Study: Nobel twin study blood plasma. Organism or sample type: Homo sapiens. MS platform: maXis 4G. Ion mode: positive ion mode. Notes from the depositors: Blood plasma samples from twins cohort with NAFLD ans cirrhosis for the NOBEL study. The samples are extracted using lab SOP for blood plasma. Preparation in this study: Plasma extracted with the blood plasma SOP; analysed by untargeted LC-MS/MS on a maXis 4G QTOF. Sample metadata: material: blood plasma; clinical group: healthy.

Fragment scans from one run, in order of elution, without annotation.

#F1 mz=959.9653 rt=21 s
DOMINANT (> 50 %):
959.9589
MINOR (4–15 %):
808.0054,922.0040,96.9215,356.0280,613.8860,772.8706,302.1227,416.8558,767.8246,629.9304,712.6537,222.0243,287.1281,454.9333,772.7503,790.6981,232.9284

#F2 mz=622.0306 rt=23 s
DOMINANT (> 50 %):
622.0303
MINOR (4–15 %):
540.0145,477.9982
TRACE (≤ 4 %):
267.9449,149.0175,268.9262,227.9286,274.9321,269.9333,331.9626,373.9657,186.9651,203.0582,376.9086,187.9465,415.9768,455.9810,332.9482

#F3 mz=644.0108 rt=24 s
DOMINANT (> 50 %):
644.0154
MAJOR (15–50 %):
203.0567,270.9595,293.9631,234.9811,164.9184,120.0100,426.9146
MINOR (4–15 %):
450.4123,180.8955,331.9114,80.9489,298.8119,236.0397,399.9546,191.0386,184.9857,186.9192

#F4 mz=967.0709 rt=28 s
DOMINANT (> 50 %):
922.0066
MAJOR (15–50 %):
923.0053
MINOR (4–15 %):
565.9703,789.9752,677.9604,678.0203,737.4768,247.9369,655.9730,112.8992,180.0705,267.0584,176.0670,312.0385,924.0032,203.0528,512.7336,185.9482

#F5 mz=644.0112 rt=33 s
DOMINANT (> 50 %):
644.0132
MAJOR (15–50 %):
176.0614,399.9441
MINOR (4–15 %):
146.9998,317.9779,527.1279,260.9778,457.0156,204.0557,220.0405,571.2306,627.2059,409.9816,410.0555,472.0740,226.0584,210.0508,495.0952

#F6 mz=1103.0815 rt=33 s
DOMINANT (> 50 %):
922.0081
MAJOR (15–50 %):
182.0807
MINOR (4–15 %):
923.0110,677.9714,247.9326,943.9983,181.0827
TRACE (≤ 4 %):
245.9342,790.0016,136.0790,203.0521,867.4076,272.9120,790.8817,863.5576,352.9562,907.9068,231.0783

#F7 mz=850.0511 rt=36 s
DOMINANT (> 50 %):
808.0008
MAJOR (15–50 %):
850.0472
MINOR (4–15 %):
809.0037,675.9678,203.0534,676.9540,698.3734,671.0457,248.0232,671.8092,173.9961,675.9266,238.9536,319.9434,806.6355,287.0511,444.9379,664.0262

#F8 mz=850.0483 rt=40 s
DOMINANT (> 50 %):
808.0068
MAJOR (15–50 %):
850.0503,809.0082
MINOR (4–15 %):
297.9292,156.9339,543.9789,421.0905,675.9939,161.0198,221.0108,234.0792,554.9512,708.8901,293.9176,357.2170,215.9760,246.9180,294.9253

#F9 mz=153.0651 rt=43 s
DOMINANT (> 50 %):
153.0633
MAJOR (15–50 %):
113.9651,132.0010
MINOR (4–15 %):
135.0332,107.0492,136.0384,95.0173,128.9861,113.0307,118.9516,78.9954,111.0464,126.1398,125.0585,110.0610,134.9928,124.0937,135.9923

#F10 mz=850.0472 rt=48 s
DOMINANT (> 50 %):
807.9974
MAJOR (15–50 %):
850.0518
MINOR (4–15 %):
808.9958,299.9239,320.1004,544.9492,431.9463,171.9969,247.8329,342.7960,359.9528,453.7301,167.0633,209.0752,216.9592,245.0566,524.3833,391.9535

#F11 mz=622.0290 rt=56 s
DOMINANT (> 50 %):
622.0284
MINOR (4–15 %):
540.0103,475.9948,269.9385
TRACE (≤ 4 %):
413.9771,243.9428,352.9452,455.9825,125.9912,290.9382,331.9544,309.9472,247.9288,393.9691,391.9808,274.9312,204.9726,349.9609

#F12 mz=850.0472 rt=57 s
DOMINANT (> 50 %):
808.0007
MAJOR (15–50 %):
850.0594
MINOR (4–15 %):
543.9604,188.0704,809.0180,227.9297,484.9593,810.0381,173.0811,656.0993,256.9652,299.9341,725.7469,216.9587,247.9389,279.9537,431.9565,697.8813

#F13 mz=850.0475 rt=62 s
DOMINANT (> 50 %):
807.9999
MINOR (4–15 %):
319.9324,299.9182,809.0021,675.9877,517.8420,236.9670,317.9398,451.9901,748.6781,808.0638,563.9649,807.6273,245.1012,198.8992,342.9080,104.1081,127.0951

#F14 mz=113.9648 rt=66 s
DOMINANT (> 50 %):
113.9645
MINOR (4–15 %):
100.9448

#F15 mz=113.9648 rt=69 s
DOMINANT (> 50 %):
113.9647
MINOR (4–15 %):
95.0167,90.9502,83.0174,97.9917,82.0371

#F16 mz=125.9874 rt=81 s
DOMINANT (> 50 %):
84.9597
MAJOR (15–50 %):
112.0320,116.0520,83.0844
MINOR (4–15 %):
109.0651,85.0163

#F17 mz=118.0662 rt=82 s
DOMINANT (> 50 %):
118.0663
MINOR (4–15 %):
91.0547

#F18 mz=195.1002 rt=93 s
DOMINANT (> 50 %):
195.0983
MINOR (4–15 %):
135.0453,85.0304,98.9705,179.0262,113.9646,138.0543,179.0132,170.9792,179.1401,172.9932,129.9814,170.9217

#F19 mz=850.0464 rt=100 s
DOMINANT (> 50 %):
808.0057
MAJOR (15–50 %):
809.0089,431.9524,245.9409,675.9766,282.1155,304.7901
MINOR (4–15 %):
850.0533,692.9564,548.0499,248.9159,497.5277,129.1001,523.9450,229.9215,230.9267,693.6782,148.9648

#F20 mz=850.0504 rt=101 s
DOMINANT (> 50 %):
808.0038
MAJOR (15–50 %):
808.9980,850.0558,451.9533,471.7268,431.9511
MINOR (4–15 %):
546.6059,656.9663,167.9428,208.9261,471.9594,488.9892,792.3560,627.9238,531.0055,657.2275,200.9599,444.1057

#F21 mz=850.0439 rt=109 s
DOMINANT (> 50 %):
807.9949
MAJOR (15–50 %):
809.0005,318.9288
MINOR (4–15 %):
245.9385,323.9650,321.0423,173.9896,182.9748,232.9836,400.8620,807.9172,438.8127,134.9848,604.3163,212.9169,532.8627,420.0213,675.9916

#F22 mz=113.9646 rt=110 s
DOMINANT (> 50 %):
113.9638
MINOR (4–15 %):
90.9498,97.0676,97.9914,103.9397
TRACE (≤ 4 %):
97.1019

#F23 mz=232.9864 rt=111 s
DOMINANT (> 50 %):
232.9859
MAJOR (15–50 %):
153.0186,140.9662,184.1149
MINOR (4–15 %):
190.9668,120.0866,113.0371,113.9625,140.9171,163.0278,221.0332,137.0984,170.9838,208.9758,216.9383,110.0751,209.9707,116.9627

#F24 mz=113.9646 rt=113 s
DOMINANT (> 50 %):
113.9649
MAJOR (15–50 %):
90.9483
MINOR (4–15 %):
98.9376,79.0175,79.0549

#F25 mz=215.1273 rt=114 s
DOMINANT (> 50 %):
215.1270
MAJOR (15–50 %):
113.0630
MINOR (4–15 %):
125.0990,183.0853,199.1686,173.0345,173.0550,176.9332,177.0375,83.0842,156.9615,169.0415,188.0782,156.9857,131.9282,144.9564,182.0128,200.1404

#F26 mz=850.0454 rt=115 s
DOMINANT (> 50 %):
808.0114
MAJOR (15–50 %):
232.9912,850.0547
MINOR (4–15 %):
693.9933,245.9377,543.9699,438.0231,236.9574,523.9561,339.9320,458.5503,255.0555,266.9147,508.9776,809.0121,359.9431,248.9182,235.9795

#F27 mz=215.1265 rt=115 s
DOMINANT (> 50 %):
215.1257
MAJOR (15–50 %):
203.0675
MINOR (4–15 %):
196.1316,150.9417,191.9669,131.9314,159.9703,182.0539,156.0742,172.9553,199.0978,139.0589

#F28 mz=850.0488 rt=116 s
DOMINANT (> 50 %):
808.0129
MAJOR (15–50 %):
808.9944,850.0457,232.9867,245.9374,319.9304
MINOR (4–15 %):
299.9296,583.9687,227.9308,710.9906,432.9455,444.9809,422.0071,436.9759,530.9776,182.9691,216.9514,232.9210

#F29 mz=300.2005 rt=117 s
DOMINANT (> 50 %):
193.1391,300.2018
MAJOR (15–50 %):
250.1565,216.1277,102.0935,123.1143
MINOR (4–15 %):
158.9613,143.0954,83.0854,136.0154,202.1055,159.0666,115.0428,81.0119,263.2579,99.0450,165.1037,85.0645

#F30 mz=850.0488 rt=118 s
DOMINANT (> 50 %):
808.0034
MAJOR (15–50 %):
809.0019
MINOR (4–15 %):
675.9680,563.9682,810.0013,620.8959,234.9180,194.0016,662.2656,232.9921,442.9906,241.9459,319.9337,185.0796,812.7962,561.9614,299.9236,210.9772

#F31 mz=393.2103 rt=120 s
DOMINANT (> 50 %):
393.2138
MINOR (4–15 %):
235.0327,374.1148,201.0520,271.0562,182.9882,334.8323,149.0235,154.0874,204.0072,156.0814,198.8468,325.1355,152.9892,240.8123,153.0689,185.1063,227.1232

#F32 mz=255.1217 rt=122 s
DOMINANT (> 50 %):
255.1222
MAJOR (15–50 %):
253.1018,221.0798,136.9145
MINOR (4–15 %):
183.9167,122.0356,179.0727,124.0505,203.1091,202.1047,123.0435,228.0268,213.0056,217.0464,218.0318,109.1029,137.1220,234.0455

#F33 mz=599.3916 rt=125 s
DOMINANT (> 50 %):
599.3934
MAJOR (15–50 %):
587.0746,305.2195,558.2725
MINOR (4–15 %):
216.1280,102.0911,159.0624,284.9356,536.6467,338.1794,268.1314,427.6900,523.0489,595.6438,451.9791,279.0892,350.2226,295.1529

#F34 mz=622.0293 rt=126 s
DOMINANT (> 50 %):
622.0320
MINOR (4–15 %):
540.0119,558.0279,393.9657,455.9917,245.9395,248.9248,267.9454,254.9326,246.9142
TRACE (≤ 4 %):
227.9227,617.7913,248.9837,477.9870,329.9613,164.9578,243.9394,289.9433

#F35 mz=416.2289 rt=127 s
DOMINANT (> 50 %):
416.2296
MAJOR (15–50 %):
202.1098,159.0683,133.0874,216.1334,124.1150
MINOR (4–15 %):
331.1366,123.1170,189.1275,162.0877,109.0636,244.2838,249.9710,91.9280,182.0892,322.9219,226.0566,341.8731

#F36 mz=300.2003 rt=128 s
DOMINANT (> 50 %):
300.1996
MAJOR (15–50 %):
193.1423,145.0475,102.0910,216.1256
MINOR (4–15 %):
95.0511,198.9829,192.9819,203.1129,178.0846,244.0931,125.0316,205.0155,240.0522,256.1504,271.0471,260.9079,234.1954

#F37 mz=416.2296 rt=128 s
DOMINANT (> 50 %):
202.1087,416.2263
MINOR (4–15 %):
203.1131,110.0718,128.1128,89.0599,327.2107,123.1215,149.0255,216.1275,119.9911,253.0702,260.0663,211.0985,136.0753,414.2633,414.1636,414.2101

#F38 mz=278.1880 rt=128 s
DOMINANT (> 50 %):
171.1264,278.1885
MAJOR (15–50 %):
258.1703,99.0280,216.1248,237.1105
MINOR (4–15 %):
236.9838,202.1066,231.1164,216.0792,209.9415,123.1171,222.0620,124.1266,155.0026,118.0544,165.8611,275.8709

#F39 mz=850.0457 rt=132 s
DOMINANT (> 50 %):
807.9928
MAJOR (15–50 %):
850.0456
MINOR (4–15 %):
809.0039,319.9385,841.4827,807.9046,188.9580,224.9238,594.3281,715.8577,245.9377,563.9601,766.3854,302.8934,701.8387,788.0907,374.9168,560.9517

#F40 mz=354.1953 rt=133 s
DOMINANT (> 50 %):
120.0809
MAJOR (15–50 %):
348.1954,210.1262,103.0540,351.9111,115.0865,175.1208,167.0764,192.1015,274.1667,195.1140,156.1172,179.0846,294.0727,256.0378,177.0994,261.1099,130.1021

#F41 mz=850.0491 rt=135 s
DOMINANT (> 50 %):
808.0023
MAJOR (15–50 %):
319.9355,750.5286,843.4843
MINOR (4–15 %):
850.0576,265.2159,846.5933,661.9544,431.9467,807.8881,831.7419,250.1204,317.9460,442.0027,135.0028,230.9298,210.0751,411.9369

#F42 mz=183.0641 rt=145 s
DOMINANT (> 50 %):
183.0645
MAJOR (15–50 %):
141.9596,159.9703
MINOR (4–15 %):
123.0432,160.9783,143.9555,177.9777,97.9680,143.0042,143.9987,153.0105,99.0466,99.9695,163.0754,156.1454
TRACE (≤ 4 %):
161.0147,91.0714,116.9277

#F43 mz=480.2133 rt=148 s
DOMINANT (> 50 %):
480.2143
MAJOR (15–50 %):
267.1150,285.1248,225.1035
MINOR (4–15 %):
282.1201,301.1332,276.9997,183.0714,273.1078,299.1164,417.1862,357.1621,350.1896,166.0930,299.1358,124.9914,196.1044,249.0773

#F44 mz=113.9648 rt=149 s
DOMINANT (> 50 %):
113.9637
MINOR (4–15 %):
90.0170,90.9443
TRACE (≤ 4 %):
109.1049,109.1249

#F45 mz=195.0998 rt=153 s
DOMINANT (> 50 %):
195.0966
MAJOR (15–50 %):
179.1141,134.0746,137.0934,115.0540
MINOR (4–15 %):
121.1464,119.0866,183.0092,152.1092,172.9769,129.9763,178.1232,135.0449,170.9147,149.0827,139.8621,158.9186

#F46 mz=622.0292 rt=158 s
DOMINANT (> 50 %):
622.0311
MINOR (4–15 %):
540.0033,393.9717,413.9753,274.9340,541.0125,349.9640,414.9552,227.9278,229.9201
TRACE (≤ 4 %):
269.9394,266.9265,455.9920,517.2104,287.9495,173.1357,331.9560,477.9746

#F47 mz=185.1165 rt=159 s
DOMINANT (> 50 %):
143.0060,84.9622,142.9647,113.9893,114.9690,143.9420,91.0553,144.0670,144.0082,98.9679,109.0632,161.0093,181.0188,181.9503
MAJOR (15–50 %):
163.0309,97.9885,141.9565,98.9968

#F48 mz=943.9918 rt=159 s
DOMINANT (> 50 %):
943.9930
MINOR (4–15 %):
195.0703,748.3345,479.8406,631.9236,183.1478,568.8766,928.1851,423.0388,366.0473,516.8743,368.9063,743.8990,818.2534,539.8848,353.1561,832.0888,560.8106

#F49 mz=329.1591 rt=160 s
DOMINANT (> 50 %):
329.1571
MAJOR (15–50 %):
255.1175,309.6886,283.2058,177.0893,193.0863,281.0643,173.9766,307.0352,128.1065,156.1070
MINOR (4–15 %):
81.0714,131.9684,184.9012,123.0430,273.0034,138.9790,181.0868

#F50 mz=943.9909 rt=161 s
DOMINANT (> 50 %):
943.9836
MINOR (4–15 %):
431.9654,808.0135,612.9661,227.1298,350.7485,453.9227,83.0229,441.9664,432.8768,676.5890,224.9755,573.4177,457.8213,768.7667,570.2833,312.8576,452.8434

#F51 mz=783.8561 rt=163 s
DOMINANT (> 50 %):
783.8512
MAJOR (15–50 %):
129.1019,226.1191
MINOR (4–15 %):
306.1438,313.1664,684.8613,719.8200,234.8738,281.1088,121.0869,193.0994,184.0421,689.0646,171.0810,288.0915,356.1141,276.0888,429.1300

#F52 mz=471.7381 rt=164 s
DOMINANT (> 50 %):
86.0974,132.1030
MAJOR (15–50 %):
245.1860,110.0727
MINOR (4–15 %):
324.1443,169.0761,306.1211,296.1478,397.1878,159.0946,453.1886,350.1457,398.1847,165.0790,349.6630,397.6894,288.1070,133.0901

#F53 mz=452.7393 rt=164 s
DOMINANT (> 50 %):
263.1410
MAJOR (15–50 %):
452.7352,167.0884,155.0780,112.0903,311.1360
MINOR (4–15 %):
120.0804,331.1761,316.9194,370.7069,389.9140,312.0126,138.0702,249.9836,361.6914,399.1826,330.2136,435.1799

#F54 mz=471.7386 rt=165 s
DOMINANT (> 50 %):
86.0972,132.1029
MAJOR (15–50 %):
245.1866
MINOR (4–15 %):
397.1885,397.6908,324.1465,296.1519,110.0719,159.0927,398.1904,406.1926,133.1067,87.0999,169.0771
TRACE (≤ 4 %):
201.1226,349.6516,297.1564,306.1224

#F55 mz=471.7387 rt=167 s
DOMINANT (> 50 %):
86.0969,132.1034
MAJOR (15–50 %):
397.1866,296.1533,245.1857,110.0715
MINOR (4–15 %):
397.6862,87.1007,324.1587,324.1298,406.1951,349.1540,341.1518,169.0800,463.2303,159.0919,469.1772,287.0781

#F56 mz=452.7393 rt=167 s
DOMINANT (> 50 %):
263.1411
MAJOR (15–50 %):
452.7395,264.1469,120.0836,254.1620
MINOR (4–15 %):
237.1392,370.2032,443.7324,370.7047,217.1373,179.0350,265.1453,86.0976,195.1158,408.2448,126.0545,157.1161,257.9257

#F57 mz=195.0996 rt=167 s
DOMINANT (> 50 %):
195.0979
MAJOR (15–50 %):
183.1276,172.1178
MINOR (4–15 %):
85.0648,152.9635,134.9674,124.9966,132.0917,168.0370,138.0647,136.9243,151.1124,113.9674,123.0785,154.9934,137.0157,137.0960

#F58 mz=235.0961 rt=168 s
DOMINANT (> 50 %):
235.0961
MAJOR (15–50 %):
99.9867,202.1054,212.9838,131.0801
MINOR (4–15 %):
162.0086,150.9771,81.0759,213.0833,133.1028,191.0231,149.0095,211.0558,128.9962,177.0086,102.9508,153.0545,115.0422

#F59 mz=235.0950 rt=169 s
DOMINANT (> 50 %):
235.0961
MAJOR (15–50 %):
169.9463
MINOR (4–15 %):
175.0636,214.0660,125.0312,167.0237,183.0180,219.2145,217.9907,230.0943,143.9528,193.1217,160.9054,191.0954,127.0437,152.9553,220.1341,177.0638

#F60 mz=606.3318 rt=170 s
DOMINANT (> 50 %):
606.3287
MAJOR (15–50 %):
361.6950,407.2499,484.2450,484.7396,159.0930,505.5251,540.7940,184.0779
MINOR (4–15 %):
593.3195,475.2706,597.8163,86.0967,392.9532,409.2570,542.2703,475.2361,391.2307

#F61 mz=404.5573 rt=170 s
DOMINANT (> 50 %):
86.0968,132.1023
MAJOR (15–50 %):
159.0936
MINOR (4–15 %):
225.1750,390.2288,130.0632,87.1038,299.1024,245.1897,297.1678,379.2587,157.1086,160.0981,348.2048,270.1906,324.1392,279.1310,313.8350

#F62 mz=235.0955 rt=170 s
DOMINANT (> 50 %):
235.0966
MAJOR (15–50 %):
162.9795
MINOR (4–15 %):
93.0712,191.1288,177.0695,150.0652,165.0156,165.0483,195.0393,106.9939,138.9966,177.0124,193.9821,211.9375,174.9809,161.0203,80.9451,191.1077

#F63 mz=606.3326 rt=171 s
DOMINANT (> 50 %):
606.3237
MAJOR (15–50 %):
407.2495,270.1834,415.0114,390.8925,484.2341,169.1342,139.1003,217.0871,260.9831,128.1081,577.1403
MINOR (4–15 %):
110.0699,526.7865,488.8726,526.0566,598.8276,86.0950

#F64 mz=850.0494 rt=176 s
DOMINANT (> 50 %):
807.9927
MAJOR (15–50 %):
372.0136,624.7058,675.9915,412.9271,556.0807
MINOR (4–15 %):
129.9456,359.9423,363.9520,443.0406,371.0326,617.0768,832.5516,234.9639,365.0586,751.1998,319.9373,347.0139

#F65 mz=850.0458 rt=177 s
DOMINANT (> 50 %):
808.0075
MINOR (4–15 %):
388.8347,606.3770,558.0986,808.9401,809.0135,555.1450,847.4323,82.9443,380.8939,842.7361,733.1949,171.9970,663.0372,775.4443,167.9427,270.9044,413.2692

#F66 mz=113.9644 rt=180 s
DOMINANT (> 50 %):
113.9664
MAJOR (15–50 %):
93.9761,101.9845
MINOR (4–15 %):
89.0046

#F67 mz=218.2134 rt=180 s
DOMINANT (> 50 %):
176.9706,107.0883,158.9636,145.0662,201.2062,99.0828,123.0408,200.2025,165.9773,88.9519,152.9966,182.9741,195.0467
MAJOR (15–50 %):
214.9878,195.9886,202.0925,136.8841

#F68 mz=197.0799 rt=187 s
DOMINANT (> 50 %):
197.0809
MINOR (4–15 %):
123.0830,176.2146,177.9790,124.9459,138.9726,141.0887,140.0252,153.1671,148.0659,191.1308,83.0850,154.0180,151.1132,161.0612,113.0249,125.0354,153.0833

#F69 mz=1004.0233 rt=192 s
DOMINANT (> 50 %):
943.9907
MAJOR (15–50 %):
945.0042,80.9490
MINOR (4–15 %):
362.0084,614.9529,580.8806,698.1383,681.1367,201.1176,700.9690,796.0240,779.9050,822.0183,646.8011,783.7682,255.1123,434.9623,494.5699

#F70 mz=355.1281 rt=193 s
DOMINANT (> 50 %):
355.1248
MAJOR (15–50 %):
323.0995
MINOR (4–15 %):
87.0480,323.1311,320.1655,160.9508,84.9589,327.1892,263.1335,316.1618,183.9807,342.1161,233.0105,211.1360,251.0766,158.9601,204.9843,301.1152

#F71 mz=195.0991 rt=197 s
DOMINANT (> 50 %):
195.0980
MAJOR (15–50 %):
164.0513,91.0421,138.0656,174.0437,137.0346,139.0685,111.0063,148.0372,131.9533,137.0939,152.9740,109.9254,172.9868,127.0719,136.0746
MINOR (4–15 %):
135.0488,145.0322

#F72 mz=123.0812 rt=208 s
DOMINANT (> 50 %):
123.0821
MAJOR (15–50 %):
79.0523

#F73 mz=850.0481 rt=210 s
DOMINANT (> 50 %):
808.0009
MAJOR (15–50 %):
808.9952,810.0017,256.0726,543.9597,192.9534
MINOR (4–15 %):
105.9854,130.1098,336.9372,676.9781,299.9293,474.9513,193.0966,227.9279,327.2280,369.9605,483.9821,144.0726

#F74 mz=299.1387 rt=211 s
DOMINANT (> 50 %):
299.1398
MAJOR (15–50 %):
81.0689,286.9283
MINOR (4–15 %):
143.0935,181.0839,211.1251,95.0853,225.1013,115.0431,257.2473,177.0214,212.1353,223.0409,265.2527,271.1422,125.1419,238.0942,80.9475
